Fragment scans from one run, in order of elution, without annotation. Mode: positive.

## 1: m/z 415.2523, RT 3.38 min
120.079=44.7
129.102=55.7
133.087=100.0
141.067=42.7
159.112=64.9
173.129=70.8
177.111=46.0
185.166=44.8
201.122=52.5
215.139=96.8

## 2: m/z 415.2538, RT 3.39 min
129.101=47.6
133.085=100.0
159.091=34.9
159.114=41.6
173.129=28.5
177.113=29.9
201.123=27.2
215.138=53.7
216.122=26.1
229.156=38.6

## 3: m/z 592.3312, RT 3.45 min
129.103=14.4
136.076=31.3
157.134=17.1
185.163=35.0
201.123=20.1
213.159=30.5
217.118=100.0
218.120=14.4
279.171=15.6
380.179=20.1

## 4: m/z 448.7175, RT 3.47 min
120.081=51.4
129.103=34.6
136.076=100.0
167.044=37.0
184.071=34.4
187.107=31.0
303.145=73.5
323.182=45.3
393.209=50.4
405.225=33.2

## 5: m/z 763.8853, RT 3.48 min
101.072=21.4
120.082=22.2
183.113=25.1
200.139=100.0
201.122=30.2
215.139=21.6
228.134=44.0
297.155=25.3
356.195=35.6
641.809=23.6

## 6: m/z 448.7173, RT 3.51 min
110.071=35.4
120.081=58.4
129.102=50.7
136.075=100.0
157.096=33.1
166.086=52.3
195.113=35.6
279.132=40.4
303.146=52.7
323.183=88.4

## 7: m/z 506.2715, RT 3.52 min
120.080=100.0
129.103=58.5
136.075=97.8
173.127=59.6
186.123=51.3
201.123=88.4
229.153=75.2
250.117=54.7
279.136=45.8
330.130=49.6

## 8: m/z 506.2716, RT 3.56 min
120.081=87.5
129.102=51.9
136.076=98.4
173.130=100.0
183.081=34.6
189.123=34.6
201.121=61.4
227.105=33.3
229.157=39.6
279.133=36.4

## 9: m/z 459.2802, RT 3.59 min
120.081=16.1
129.101=16.6
133.086=100.0
136.076=21.1
177.111=48.6
189.085=15.0
199.106=12.2
201.122=34.8
215.138=12.0
228.132=13.4

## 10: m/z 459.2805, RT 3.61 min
120.080=17.7
129.102=31.6
133.086=100.0
136.075=18.3
169.133=22.7
177.112=32.3
201.123=32.8
215.139=25.4
217.081=16.1
229.117=14.9

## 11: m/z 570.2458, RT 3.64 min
136.075=47.9
156.011=100.0
199.144=18.4
215.137=19.5
223.107=64.7
229.156=20.0
251.105=23.7
270.180=29.7
285.019=81.2
287.019=27.5

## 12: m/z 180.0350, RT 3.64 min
106.065=3.1
107.073=7.3
137.017=61.9
138.020=4.7
139.014=3.1
165.012=100.0
166.015=10.4
167.009=6.1
180.035=16.3

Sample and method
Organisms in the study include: Homo sapiens, Rattus norvegicus
Instrument: maXis
Preparation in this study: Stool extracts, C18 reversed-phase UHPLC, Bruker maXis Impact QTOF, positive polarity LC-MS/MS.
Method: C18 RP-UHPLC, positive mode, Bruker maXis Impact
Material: stool
Title: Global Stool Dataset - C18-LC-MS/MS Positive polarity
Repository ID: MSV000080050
